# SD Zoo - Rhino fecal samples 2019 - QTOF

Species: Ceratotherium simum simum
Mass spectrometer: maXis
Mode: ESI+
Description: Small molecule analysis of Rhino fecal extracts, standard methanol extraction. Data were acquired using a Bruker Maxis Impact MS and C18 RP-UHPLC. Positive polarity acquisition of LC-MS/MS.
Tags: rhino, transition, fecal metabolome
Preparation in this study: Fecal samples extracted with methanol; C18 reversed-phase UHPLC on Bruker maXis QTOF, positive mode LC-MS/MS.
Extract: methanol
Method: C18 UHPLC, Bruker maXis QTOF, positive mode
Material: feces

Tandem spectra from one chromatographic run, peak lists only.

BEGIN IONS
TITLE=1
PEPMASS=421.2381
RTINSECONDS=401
81.0718 55
109.1006 93
133.1033 81
135.0844 48
146.9846 487
149.1035 47
159.1219 56
161.0981 56
203.0456 178
212.1687 72
221.0571 235
275.1312 64
321.1488 819
322.1490 135
355.2211 53
361.1990 70
419.1926 140
421.2403 999
END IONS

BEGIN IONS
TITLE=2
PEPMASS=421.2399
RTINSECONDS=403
109.1021 51
121.1039 38
133.1038 56
146.9839 438
166.1583 62
189.1641 36
203.0451 145
212.1679 186
221.0588 317
237.1111 52
238.1843 53
256.1945 86
295.2063 38
321.1484 667
322.1534 97
383.3359 57
419.1898 125
421.2392 999
END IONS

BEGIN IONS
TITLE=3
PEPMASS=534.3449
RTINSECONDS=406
89.0609 13
102.0710 7
123.0418 12
124.0817 16
133.0883 59
144.0783 12
155.0997 8
166.0944 7
177.1179 17
187.1523 8
188.1013 7
195.1083 8
209.0815 9
243.1291 8
447.2387 10
531.3335 35
531.8353 22
534.3439 999
END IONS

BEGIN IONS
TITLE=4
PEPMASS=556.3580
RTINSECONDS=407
80.0551 8
89.0608 14
102.0687 10
133.0869 55
144.0780 12
149.1364 9
166.0915 13
177.1145 41
237.1116 7
251.1305 6
283.1814 6
353.2082 8
472.2593 6
553.2905 6
553.3584 20
553.8494 15
554.3541 9
556.3583 999
END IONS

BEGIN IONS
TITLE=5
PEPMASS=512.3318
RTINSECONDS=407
89.0616 33
102.0689 22
124.0834 11
133.0872 66
139.0773 10
144.0792 24
177.1140 20
193.0913 10
209.0808 10
221.1378 13
235.1357 10
237.1160 15
251.0879 12
337.2741 10
509.3232 44
509.8196 27
510.3224 12
512.3311 999
END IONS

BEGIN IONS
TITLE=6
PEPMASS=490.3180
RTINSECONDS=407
89.0621 56
102.0688 10
105.0728 9
133.0882 70
137.0602 9
144.0775 13
159.1153 13
166.0856 9
177.1145 38
213.0957 9
221.1435 12
335.1760 10
371.1686 9
403.2100 18
487.2290 9
487.3116 47
487.8101 39
490.3187 999
END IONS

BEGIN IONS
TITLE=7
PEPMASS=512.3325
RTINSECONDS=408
89.0614 35
90.0640 6
102.0687 9
124.0821 8
133.0881 40
144.0800 17
177.1146 33
221.1406 7
277.1020 5
312.2926 5
425.2348 7
425.7373 6
428.2327 10
481.2684 5
509.3199 26
509.8283 24
510.3316 6
512.3322 999
END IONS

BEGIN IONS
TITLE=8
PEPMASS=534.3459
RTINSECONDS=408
89.0614 33
102.0693 5
133.0875 35
134.0927 7
144.0764 9
166.0913 8
177.1138 20
221.1404 7
251.0918 6
447.2398 7
525.2926 6
531.3337 18
531.8370 11
534.3458 999
END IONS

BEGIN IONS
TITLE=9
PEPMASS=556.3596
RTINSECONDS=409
89.0604 21
133.0880 38
144.0792 13
177.1150 20
221.1400 9
495.2794 9
523.2789 46
524.2806 18
525.2868 16
553.2894 217
553.3500 27
553.4017 10
553.8521 19
554.2928 107
556.3583 999
END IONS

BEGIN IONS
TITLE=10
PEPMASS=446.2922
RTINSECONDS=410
89.0612 49
102.0686 21
124.0818 17
133.0882 85
144.0767 24
166.0916 12
177.1155 38
189.0457 11
221.1390 10
277.1016 12
337.1742 18
359.1865 44
405.2039 12
437.2415 17
443.2832 59
443.7838 46
444.2998 13
446.2921 999
END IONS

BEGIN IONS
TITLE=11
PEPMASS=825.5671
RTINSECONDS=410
825.5670 999
END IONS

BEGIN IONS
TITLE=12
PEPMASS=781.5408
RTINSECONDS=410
781.5402 999
END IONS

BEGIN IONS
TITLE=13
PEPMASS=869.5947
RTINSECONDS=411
133.0872 12
869.5940 999
END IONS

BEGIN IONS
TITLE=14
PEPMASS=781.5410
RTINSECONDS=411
89.0611 5
133.0856 5
781.5402 999
END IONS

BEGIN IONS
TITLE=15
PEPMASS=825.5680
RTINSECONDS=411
825.5679 999
END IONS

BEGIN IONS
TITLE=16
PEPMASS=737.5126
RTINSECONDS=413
735.4786 7
737.5126 999
END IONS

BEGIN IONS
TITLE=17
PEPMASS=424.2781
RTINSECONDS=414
109.1028 194
111.0806 142
133.0878 345
149.1328 157
157.1040 146
159.1189 151
179.0691 157
193.0984 210
196.0940 192
207.0585 160
212.1703 182
239.0875 144
257.1633 159
307.1932 203
315.1609 151
337.1771 212
421.2583 176
424.2771 999
END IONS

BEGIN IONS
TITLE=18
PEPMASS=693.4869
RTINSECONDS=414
123.0423 8
123.0799 8
166.0962 6
341.2069 8
347.2652 6
415.1665 10
539.2881 6
691.4265 13
691.7618 13
693.4864 999
END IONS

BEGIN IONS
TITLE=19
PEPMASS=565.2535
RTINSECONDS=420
209.0867 8
477.2329 8
493.2672 12
506.2399 38
507.2551 10
521.2606 19
522.2488 6
523.2729 6
536.2178 8
537.2592 20
538.2678 6
539.2790 10
549.2522 7
562.3635 9
562.4034 17
562.8571 7
563.3632 80
565.2529 999
END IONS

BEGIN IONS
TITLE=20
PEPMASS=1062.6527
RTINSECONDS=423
121.0651 16
311.1552 15
1059.7137 44
1060.7090 23
1062.6530 999
END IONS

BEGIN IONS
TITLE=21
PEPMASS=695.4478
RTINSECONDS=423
89.0607 48
133.0889 92
177.1150 25
193.0835 28
327.1506 27
333.1985 24
453.2272 25
549.3123 27
578.3005 25
619.4527 32
662.0815 23
662.4725 24
676.7516 38
691.7560 30
692.1003 80
692.4325 57
693.4815 259
695.4450 999
END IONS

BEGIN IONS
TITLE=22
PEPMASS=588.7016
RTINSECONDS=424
89.0621 88
95.0873 67
105.0692 47
123.0438 111
133.0883 158
147.1201 48
157.1033 50
177.1144 110
181.0875 73
209.0810 50
213.1672 59
329.2446 49
341.2035 48
585.3804 901
585.8826 999
586.3853 315
586.8884 68
588.7000 653
END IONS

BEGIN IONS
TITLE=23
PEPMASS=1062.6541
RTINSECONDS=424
251.1324 20
763.3566 21
1059.7103 72
1060.7091 26
1062.6525 999
END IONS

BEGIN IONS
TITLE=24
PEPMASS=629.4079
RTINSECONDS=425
89.0615 58
123.0433 19
133.0893 51
164.9220 22
177.1151 43
195.1047 22
237.1192 20
255.1288 35
329.1673 22
331.1764 24
333.1967 21
603.7087 35
604.0380 27
609.4329 20
626.4064 40
627.3273 50
627.4331 128
629.4078 999
END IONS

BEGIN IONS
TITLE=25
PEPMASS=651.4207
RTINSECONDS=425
85.1012 19
89.0617 43
123.0422 29
133.0880 58
155.1029 16
177.1161 23
197.0830 17
237.1154 23
266.1202 19
606.0630 19
622.9099 20
647.7309 34
648.0720 57
648.4141 41
648.7298 19
649.3663 20
649.4573 124
651.4189 999
END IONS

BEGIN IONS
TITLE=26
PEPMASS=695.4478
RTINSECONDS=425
89.0629 29
133.0874 36
144.0778 15
177.0912 27
177.1150 38
181.0501 15
237.1122 16
295.1600 17
311.1595 27
313.1335 16
589.3625 20
619.4526 36
629.4164 20
632.7241 15
692.4307 26
693.4881 129
695.4467 999
END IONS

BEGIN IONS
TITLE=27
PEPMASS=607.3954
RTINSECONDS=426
89.0608 28
109.0977 14
121.1038 16
123.0838 13
133.0888 69
135.0823 13
144.0798 23
177.1144 13
178.1164 15
207.0543 15
351.1855 16
563.3650 17
574.3586 13
603.7150 16
604.0407 39
604.3828 87
605.4301 104
607.3947 999
END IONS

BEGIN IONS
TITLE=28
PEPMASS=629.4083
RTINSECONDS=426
89.0611 36
123.0447 15
133.0878 46
177.1130 37
179.1095 14
221.1426 17
237.1133 20
289.1750 14
325.1663 23
331.2316 21
333.1919 14
397.1871 17
563.3672 16
604.3764 21
626.3915 14
627.3281 26
627.4308 96
629.4062 999
END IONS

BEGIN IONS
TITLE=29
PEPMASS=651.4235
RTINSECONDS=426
89.0608 19
102.0703 24
117.0936 23
123.0440 26
133.0877 37
155.0986 19
165.1340 16
177.1147 46
179.0683 15
181.0859 21
215.1458 18
275.1682 17
585.3826 28
631.4641 16
648.0621 45
648.4109 61
649.4596 200
651.4216 999
END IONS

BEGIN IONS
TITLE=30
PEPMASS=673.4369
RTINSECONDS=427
89.0640 23
107.0879 13
113.0571 13
113.1348 14
133.0873 71
144.0778 22
151.0759 15
188.1070 14
345.2462 21
357.2428 15
629.9175 19
635.3625 13
648.0677 20
670.4228 16
671.3688 22
671.4095 32
671.4540 23
673.4351 999
END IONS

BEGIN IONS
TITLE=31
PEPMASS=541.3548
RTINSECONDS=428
73.0312 16
89.0628 50
123.0431 17
133.0864 84
177.1164 36
181.0863 20
267.1284 17
283.1167 17
289.1678 16
291.1700 16
295.1552 20
333.1908 18
538.3369 27
538.8414 17
539.2833 43
539.3248 25
539.4034 28
541.3528 999
END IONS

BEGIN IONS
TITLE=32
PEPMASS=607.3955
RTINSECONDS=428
89.0608 37
124.0832 27
133.0886 70
137.0597 15
146.0955 16
166.0933 32
177.1170 29
221.1482 16
289.1673 18
309.1414 16
321.2466 15
331.1741 16
578.3726 17
603.7148 20
604.0466 35
604.3889 48
605.4315 119
607.3931 999
END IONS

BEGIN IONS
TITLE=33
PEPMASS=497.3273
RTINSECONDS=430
89.0600 44
123.0424 50
133.0871 48
137.0566 41
155.0105 39
195.1081 33
209.0838 29
237.1145 22
255.1228 23
277.1019 21
327.2887 22
355.2149 34
373.2348 43
395.1671 32
494.8277 34
495.2646 31
495.3512 86
497.3262 999
END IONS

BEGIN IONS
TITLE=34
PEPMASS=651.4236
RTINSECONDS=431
89.0604 27
102.0695 10
123.0459 10
133.0874 42
144.0790 15
166.0910 14
177.0903 9
177.1165 20
321.2463 12
333.1891 17
343.2280 9
353.1741 9
618.3809 9
648.0715 12
648.4105 10
648.4914 12
649.4412 25
651.4217 999
END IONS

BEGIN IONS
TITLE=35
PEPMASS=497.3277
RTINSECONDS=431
123.0409 25
133.0899 49
153.0617 17
179.0704 20
193.0860 22
194.1249 17
235.1321 23
237.1129 43
289.1652 19
311.1455 20
321.2411 18
337.1587 18
343.2253 25
373.2331 33
494.3234 54
495.3078 25
495.3489 71
497.3256 999
END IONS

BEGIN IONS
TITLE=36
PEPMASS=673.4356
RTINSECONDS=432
89.0624 20
123.0412 15
124.0835 15
133.0893 63
166.0940 13
177.1121 19
237.1118 22
277.1402 14
289.1647 12
343.2240 36
379.1802 12
385.1834 19
422.2534 14
607.4210 14
607.8882 14
671.3446 14
671.4010 17
673.4326 999
END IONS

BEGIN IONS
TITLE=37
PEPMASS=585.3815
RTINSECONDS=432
89.0617 33
102.0715 7
123.0440 9
133.0888 28
144.0794 8
159.1166 8
166.0936 11
177.1138 20
181.0849 9
181.1259 8
221.1488 7
289.1685 7
339.1505 8
560.0168 9
582.3730 14
583.3002 9
583.3732 7
585.3809 999
END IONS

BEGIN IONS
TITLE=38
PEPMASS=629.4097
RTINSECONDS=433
89.0595 32
133.0890 45
177.1124 11
181.0859 14
185.1360 10
188.1063 9
197.0864 9
237.1123 10
343.2257 9
351.2168 45
563.3644 17
569.3102 11
585.3815 14
603.7040 9
626.4080 14
627.3132 9
627.4331 84
629.4072 999
END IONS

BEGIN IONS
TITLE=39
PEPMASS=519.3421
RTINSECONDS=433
85.1036 8
89.0616 23
90.0654 9
95.0873 13
117.0731 8
133.0884 49
177.1147 21
211.0950 9
227.1104 10
233.0717 10
277.1026 12
321.2422 12
343.2285 11
475.3262 9
516.3367 29
516.8334 24
517.3713 67
519.3401 999
END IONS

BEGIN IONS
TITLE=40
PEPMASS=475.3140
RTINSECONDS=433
89.0598 27
133.0869 75
137.0644 25
137.0997 25
139.0121 22
177.1178 25
189.0445 31
233.1519 22
237.1122 37
263.1234 33
310.1387 31
355.2210 49
373.2441 34
472.3093 25
472.8152 43
473.2400 26
473.3492 245
475.3127 999
END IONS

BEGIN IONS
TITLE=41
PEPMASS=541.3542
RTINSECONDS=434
87.0468 8
89.0616 18
121.1073 7
133.0879 33
177.1144 14
181.0870 7
221.1413 7
251.0903 7
289.1685 7
343.2256 7
353.2000 9
425.2156 7
525.2706 7
538.3463 15
538.8505 12
539.2821 7
539.3456 14
541.3531 999
END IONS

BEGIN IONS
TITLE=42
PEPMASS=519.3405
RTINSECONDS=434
73.0312 9
87.0434 10
89.0614 33
131.0731 6
133.0883 40
144.0789 13
146.0938 17
166.0928 11
177.1148 8
321.2452 8
333.1889 12
334.2138 8
343.2253 12
373.2286 10
516.3326 8
516.8219 7
517.3807 88
519.3395 999
END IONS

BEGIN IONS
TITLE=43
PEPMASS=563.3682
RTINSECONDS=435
73.0324 7
89.0627 10
119.0854 8
124.0834 7
133.0873 46
144.0766 9
166.0918 13
177.1145 20
188.1044 7
251.0748 7
323.1475 7
343.2296 12
371.2416 9
429.2910 7
523.2797 18
560.3585 21
561.4044 73
563.3672 999
END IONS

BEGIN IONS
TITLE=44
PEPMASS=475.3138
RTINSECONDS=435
89.0607 50
102.0690 25
123.0437 16
133.0882 41
135.0864 13
142.0909 21
144.0789 14
145.0203 19
177.1160 23
355.2246 13
377.2136 15
472.3148 13
472.3493 16
472.7989 29
473.3511 168
475.3121 999
END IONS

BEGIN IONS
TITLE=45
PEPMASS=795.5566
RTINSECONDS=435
123.0424 6
133.0869 8
189.0907 5
195.1073 7
237.1157 6
343.2267 10
367.1913 5
383.1947 5
761.9865 6
795.5580 999
END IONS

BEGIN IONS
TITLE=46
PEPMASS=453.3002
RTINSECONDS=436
89.0626 33
102.0710 23
109.1017 26
124.0819 21
133.0879 78
177.1125 55
195.0953 23
205.1647 21
237.1095 25
289.1695 25
355.2183 40
373.2325 40
395.1674 33
450.2873 49
450.7961 35
451.2469 25
451.2867 35
453.2995 999
END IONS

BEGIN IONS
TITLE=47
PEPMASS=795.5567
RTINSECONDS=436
321.2493 7
795.5555 999
END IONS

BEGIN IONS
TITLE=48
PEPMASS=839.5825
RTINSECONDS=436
123.0451 6
137.0606 5
343.2228 9
839.5832 999
END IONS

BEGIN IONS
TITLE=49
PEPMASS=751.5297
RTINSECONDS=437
291.1967 6
321.2500 7
717.4555 10
718.4572 5
751.5277 999
END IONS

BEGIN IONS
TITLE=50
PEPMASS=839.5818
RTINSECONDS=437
837.5151 6
839.5817 999
END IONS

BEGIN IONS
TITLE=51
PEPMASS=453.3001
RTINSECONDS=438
89.0624 37
109.1008 22
131.0863 26
133.0899 50
163.0757 30
179.0699 37
193.0913 22
209.0795 39
355.2189 22
373.2314 28
395.1628 20
450.2889 61
450.7940 41
451.3060 30
453.2980 999
END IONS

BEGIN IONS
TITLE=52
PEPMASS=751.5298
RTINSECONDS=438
750.4972 6
751.3998 15
751.5286 999
END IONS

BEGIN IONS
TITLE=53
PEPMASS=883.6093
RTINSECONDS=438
123.0456 19
137.0602 8
267.1276 10
343.2206 13
585.2661 8
795.5776 8
881.5580 13
883.6104 999
END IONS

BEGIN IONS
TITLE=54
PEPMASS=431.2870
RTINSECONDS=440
121.1027 277
123.0834 142
133.0880 200
197.1404 172
249.1798 146
337.2111 230
355.2230 413
373.2307 263
428.7915 135
429.2878 170
429.3283 725
431.2819 999
END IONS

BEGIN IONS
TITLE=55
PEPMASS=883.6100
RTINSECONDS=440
279.1536 11
425.2227 13
469.2564 11
751.5165 14
881.5780 24
883.6088 999
END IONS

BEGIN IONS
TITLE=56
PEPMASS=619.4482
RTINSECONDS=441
289.9489 15
311.9543 14
321.2439 52
331.9605 43
351.9633 21
353.9573 16
393.9747 67
395.9730 20
413.9852 42
415.9807 37
455.9940 70
457.9912 17
476.0079 45
477.9990 79
540.0129 292
541.0160 31
558.0262 102
619.4479 999
END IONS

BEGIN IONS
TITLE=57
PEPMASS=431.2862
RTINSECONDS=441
89.0606 210
121.1026 212
123.0455 178
133.0876 262
135.1195 216
345.2308 165
355.2203 161
429.2562 198
429.3216 349
431.2829 999
END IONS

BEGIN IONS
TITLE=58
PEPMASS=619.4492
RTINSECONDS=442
289.9462 28
321.2451 24
329.9673 24
331.9583 38
333.9562 27
351.9649 34
371.9766 20
393.9784 65
395.9706 25
413.9816 46
415.9794 48
455.9939 64
476.0019 87
477.9982 164
540.0167 314
541.0173 54
558.0240 122
619.4483 999
END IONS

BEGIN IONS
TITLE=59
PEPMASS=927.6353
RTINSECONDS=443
927.5089 54
927.6370 999
END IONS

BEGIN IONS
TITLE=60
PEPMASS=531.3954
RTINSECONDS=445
123.0415 41
127.0759 22
135.0839 22
197.0821 28
343.2361 24
497.3378 21
528.3819 24
529.3594 50
531.3953 999
END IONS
